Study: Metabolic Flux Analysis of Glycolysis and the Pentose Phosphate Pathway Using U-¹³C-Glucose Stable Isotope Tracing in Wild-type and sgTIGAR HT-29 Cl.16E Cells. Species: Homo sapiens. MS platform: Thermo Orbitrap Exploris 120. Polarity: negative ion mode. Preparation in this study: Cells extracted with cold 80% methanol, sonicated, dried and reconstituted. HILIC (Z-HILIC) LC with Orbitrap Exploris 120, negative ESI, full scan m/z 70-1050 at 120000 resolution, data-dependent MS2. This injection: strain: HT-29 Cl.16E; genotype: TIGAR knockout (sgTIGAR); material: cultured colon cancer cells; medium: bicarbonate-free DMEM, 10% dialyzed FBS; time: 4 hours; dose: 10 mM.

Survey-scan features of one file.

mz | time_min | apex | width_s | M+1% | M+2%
146.0459 | 6.19 | 4.9e5 | 1 | - | -
238.9947 | 6.19 | 2.6e5 | 1 | - | -
102.0561 | 6.19 | 1.8e5 | 28 | - | -
117.0104 | 6.19 | 1.0e6 | 3 | - | -
137.0277 | 6.19 | 7.8e5 | 3 | 3 | -
119.0171 | 6.19 | 3.0e5 | 5 | - | -
134.0472 | 6.20 | 4.1e5 | 1 | - | -
141.0170 | 6.20 | 1.6e6 | 3 | - | -
146.9660 | 6.20 | 4.4e5 | 2 | - | -
241.0595 | 6.22 | 4.7e5 | 3 | - | -
294.9934 | 6.22 | 2.4e5 | 2 | - | -
135.0505 | 6.23 | 4.5e5 | 1 | - | -
113.0155 | 6.23 | 8.7e5 | 4 | - | -
187.9957 | 6.23 | 5.4e5 | 1 | - | -
114.0188 | 6.23 | 4.0e5 | 10 | - | -
135.0210 | 6.24 | 1.4e6 | 2 | - | -
195.0331 | 6.24 | 1.1e6 | 10 | - | -
259.0224 | 6.24 | 6.3e5 | 2 | - | -
196.0364 | 6.24 | 4.8e5 | 2 | - | -
711.0226 | 6.24 | 4.5e5 | 5 | 39 | 17
196.8949 | 6.24 | 3.2e5 | 7 | - | -
115.0221 | 6.24 | 2.7e5 | 2 | - | -
174.9374 | 6.24 | 2.0e5 | 2 | - | -
527.9702 | 6.24 | 1.2e6 | 8 | - | -
217.0030 | 6.24 | 1.0e6 | 5 | 7 | -
532.9871 | 6.24 | 7.9e5 | 8 | 29 | 28
792.4432 | 6.24 | 3.2e5 | 4 | - | -
345.0088 | 6.24 | 2.8e5 | 6 | - | -
518.9799 | 6.24 | 2.8e5 | 2 | - | -
96.9601 | 6.24 | 1.4e6 | 2 | - | -
531.4661 | 6.24 | 1.1e6 | 3 | - | -
783.9643 | 6.24 | 8.0e5 | 4 | 88 | -
187.9957 | 6.24 | 7.8e5 | 1 | - | -
236.0234 | 6.24 | 6.5e5 | 3 | 15 | 18
786.4726 | 6.24 | 5.8e5 | 3 | - | -
797.9599 | 6.24 | 5.3e5 | 4 | - | -
545.9683 | 6.24 | 3.6e5 | 4 | 23 | -
471.0189 | 6.24 | 3.4e5 | 4 | - | -
529.4590 | 6.24 | 3.1e5 | 4 | - | -
607.9244 | 6.24 | 3.0e5 | 3 | - | -
